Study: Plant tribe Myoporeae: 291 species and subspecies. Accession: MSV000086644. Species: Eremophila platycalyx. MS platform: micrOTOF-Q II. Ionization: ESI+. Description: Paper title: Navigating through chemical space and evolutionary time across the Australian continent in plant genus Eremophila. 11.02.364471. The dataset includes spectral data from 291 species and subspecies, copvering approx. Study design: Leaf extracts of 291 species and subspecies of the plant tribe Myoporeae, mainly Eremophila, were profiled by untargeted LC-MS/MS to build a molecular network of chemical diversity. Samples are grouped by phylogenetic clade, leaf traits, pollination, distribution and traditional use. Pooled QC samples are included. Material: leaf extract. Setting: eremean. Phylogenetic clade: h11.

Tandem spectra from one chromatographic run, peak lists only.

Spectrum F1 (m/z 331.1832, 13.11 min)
    161.096 ... 20
    177.086 ... 12
    189.093 ... 12
    217.126 ... 14
    227.106 ... 13
    229.119 ... 31
    233.119 ... 13
    243.138 ... 13
    245.118 ... 100
    246.124 ... 17

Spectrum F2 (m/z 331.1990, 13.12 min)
    135.115 ... 8
    145.034 ... 6
    157.065 ... 7
    189.090 ... 8
    217.125 ... 14
    229.122 ... 38
    233.153 ... 7
    245.116 ... 100
    246.119 ... 26
    313.180 ... 9

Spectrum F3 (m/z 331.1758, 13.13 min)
    99.081 ... 6
    113.094 ... 9
    161.095 ... 9
    189.088 ... 7
    207.103 ... 8
    227.100 ... 10
    229.124 ... 25
    243.129 ... 9
    245.116 ... 100
    246.122 ... 16

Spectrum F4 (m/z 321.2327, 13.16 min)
    69.070 ... 67
    81.070 ... 78
    95.085 ... 100
    105.069 ... 51
    107.086 ... 59
    109.101 ... 61
    119.085 ... 60
    123.117 ... 53
    131.086 ... 48
    133.102 ... 64

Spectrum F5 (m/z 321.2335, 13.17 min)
    81.070 ... 71
    93.069 ... 54
    95.086 ... 100
    105.070 ... 46
    107.084 ... 59
    109.101 ... 61
    119.085 ... 49
    121.103 ... 46
    123.118 ... 43
    133.102 ... 45

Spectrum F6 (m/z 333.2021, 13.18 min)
    93.074 ... 8
    177.121 ... 6
    227.101 ... 10
    229.121 ... 100
    230.121 ... 20
    243.136 ... 11
    245.117 ... 35
    246.120 ... 10
    287.199 ... 9
    315.193 ... 6

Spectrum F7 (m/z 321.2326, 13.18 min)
    69.069 ... 46
    81.070 ... 78
    93.070 ... 60
    95.086 ... 100
    107.085 ... 60
    109.101 ... 65
    119.085 ... 48
    121.101 ... 43
    123.116 ... 54
    133.101 ... 52

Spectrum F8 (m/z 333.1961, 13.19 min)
    227.108 ... 5
    229.122 ... 100
    230.126 ... 24
    243.136 ... 11
    244.132 ... 6
    245.114 ... 15
    246.122 ... 6
    287.196 ... 4
    297.180 ... 7
    315.199 ... 6

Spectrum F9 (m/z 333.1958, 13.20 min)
    217.126 ... 4
    227.110 ... 4
    229.121 ... 100
    230.124 ... 16
    231.101 ... 4
    243.134 ... 11
    245.119 ... 8
    246.118 ... 5
    287.199 ... 6
    315.197 ... 6

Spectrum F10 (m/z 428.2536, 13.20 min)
    95.048 ... 77
    113.095 ... 79
    133.102 ... 35
    175.148 ... 52
    191.142 ... 67
    201.126 ... 92
    219.137 ... 38
    297.177 ... 100
    315.193 ... 47
    375.208 ... 72

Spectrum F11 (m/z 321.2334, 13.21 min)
    69.070 ... 43
    81.069 ... 90
    93.069 ... 59
    95.085 ... 100
    105.070 ... 44
    107.085 ... 64
    109.101 ... 53
    119.085 ... 46
    123.116 ... 55
    133.101 ... 51

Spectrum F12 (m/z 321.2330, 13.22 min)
    69.069 ... 46
    81.069 ... 87
    93.070 ... 56
    95.085 ... 100
    105.069 ... 53
    107.085 ... 60
    109.101 ... 58
    119.085 ... 47
    123.116 ... 52
    133.101 ... 45

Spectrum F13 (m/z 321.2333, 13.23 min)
    81.070 ... 86
    93.070 ... 54
    95.085 ... 100
    105.069 ... 55
    107.085 ... 67
    109.101 ... 55
    119.085 ... 49
    121.101 ... 48
    123.116 ... 53
    133.101 ... 52

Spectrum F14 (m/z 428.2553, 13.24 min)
    95.049 ... 82
    113.095 ... 65
    175.146 ... 41
    191.142 ... 67
    201.127 ... 100
    219.137 ... 76
    237.146 ... 50
    297.171 ... 86
    315.194 ... 45
    375.213 ... 57

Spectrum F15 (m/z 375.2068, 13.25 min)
    67.053 ... 24
    83.048 ... 48
    95.048 ... 100
    113.097 ... 19
    133.098 ... 16
    173.133 ... 13
    191.141 ... 31
    201.127 ... 73
    297.180 ... 16
    315.187 ... 32

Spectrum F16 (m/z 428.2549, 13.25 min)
    95.049 ... 73
    113.095 ... 62
    175.146 ... 31
    191.143 ... 63
    201.126 ... 100
    219.137 ... 60
    237.150 ... 32
    297.174 ... 79
    315.193 ... 39
    375.214 ... 42

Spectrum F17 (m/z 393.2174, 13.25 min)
    95.049 ... 74
    119.084 ... 52
    133.099 ... 55
    175.146 ... 41
    191.142 ... 93
    201.127 ... 100
    219.138 ... 93
    297.166 ... 47
    376.255 ... 97
    377.259 ... 36

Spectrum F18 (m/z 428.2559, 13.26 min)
    95.049 ... 73
    113.096 ... 73
    191.142 ... 54
    201.127 ... 100
    219.136 ... 60
    237.147 ... 32
    269.188 ... 30
    297.171 ... 86
    315.194 ... 51
    375.213 ... 51

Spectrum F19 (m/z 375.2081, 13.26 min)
    67.055 ... 15
    83.049 ... 59
    95.049 ... 100
    113.094 ... 15
    191.143 ... 21
    201.124 ... 50
    202.132 ... 9
    269.190 ... 19
    297.183 ... 16
    315.192 ... 38

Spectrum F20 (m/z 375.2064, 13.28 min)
    67.054 ... 17
    83.047 ... 65
    95.049 ... 100
    95.086 ... 15
    96.051 ... 13
    113.099 ... 14
    173.131 ... 15
    191.144 ... 27
    201.124 ... 46
    315.194 ... 33

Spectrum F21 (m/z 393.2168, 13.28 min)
    83.048 ... 27
    95.048 ... 100
    133.101 ... 45
    175.144 ... 31
    191.144 ... 65
    201.127 ... 48
    219.137 ... 56
    297.169 ... 39
    376.260 ... 74
    377.252 ... 37

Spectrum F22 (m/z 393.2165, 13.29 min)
    95.049 ... 39
    133.100 ... 19
    175.148 ... 19
    191.142 ... 34
    201.126 ... 36
    219.139 ... 28
    297.173 ... 20
    315.197 ... 20
    376.256 ... 100
    377.258 ... 28

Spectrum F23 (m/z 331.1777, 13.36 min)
    181.099 ... 6
    189.093 ... 8
    199.111 ... 8
    215.107 ... 7
    217.123 ... 8
    227.105 ... 8
    229.118 ... 23
    243.129 ... 9
    245.117 ... 100
    246.121 ... 19

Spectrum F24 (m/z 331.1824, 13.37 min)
    113.095 ... 6
    161.096 ... 7
    189.124 ... 6
    217.120 ... 17
    229.121 ... 20
    233.111 ... 6
    243.135 ... 9
    245.117 ... 100
    246.122 ... 12
    331.187 ... 15

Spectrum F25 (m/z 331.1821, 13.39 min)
    113.096 ... 7
    161.094 ... 9
    187.078 ... 8
    199.112 ... 11
    217.121 ... 11
    229.126 ... 17
    233.128 ... 9
    243.136 ... 9
    245.118 ... 100
    246.118 ... 20

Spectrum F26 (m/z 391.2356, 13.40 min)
    81.072 ... 13
    95.085 ... 9
    121.102 ... 12
    157.099 ... 9
    161.140 ... 8
    271.238 ... 10
    289.211 ... 11
    302.192 ... 10
    376.256 ... 100
    377.263 ... 19

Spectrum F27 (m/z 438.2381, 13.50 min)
    95.084 ... 19
    105.067 ... 17
    109.099 ... 16
    253.197 ... 18
    271.204 ... 17
    299.198 ... 87
    300.208 ... 19
    317.208 ... 100
    318.211 ... 33
    403.201 ... 20

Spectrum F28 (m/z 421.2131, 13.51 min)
    81.069 ... 27
    95.085 ... 40
    121.103 ... 33
    133.100 ... 42
    253.196 ... 37
    271.205 ... 29
    281.186 ... 27
    299.199 ... 100
    300.204 ... 31
    317.207 ... 84

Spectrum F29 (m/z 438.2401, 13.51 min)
    95.085 ... 14
    109.099 ... 11
    147.115 ... 16
    243.135 ... 12
    253.193 ... 16
    271.208 ... 17
    299.199 ... 95
    300.207 ... 17
    317.210 ... 100
    318.214 ... 20

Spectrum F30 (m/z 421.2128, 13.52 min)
    95.087 ... 29
    107.084 ... 26
    119.085 ... 24
    121.100 ... 33
    133.101 ... 30
    147.116 ... 36
    253.199 ... 26
    299.200 ... 100
    300.202 ... 34
    317.208 ... 79
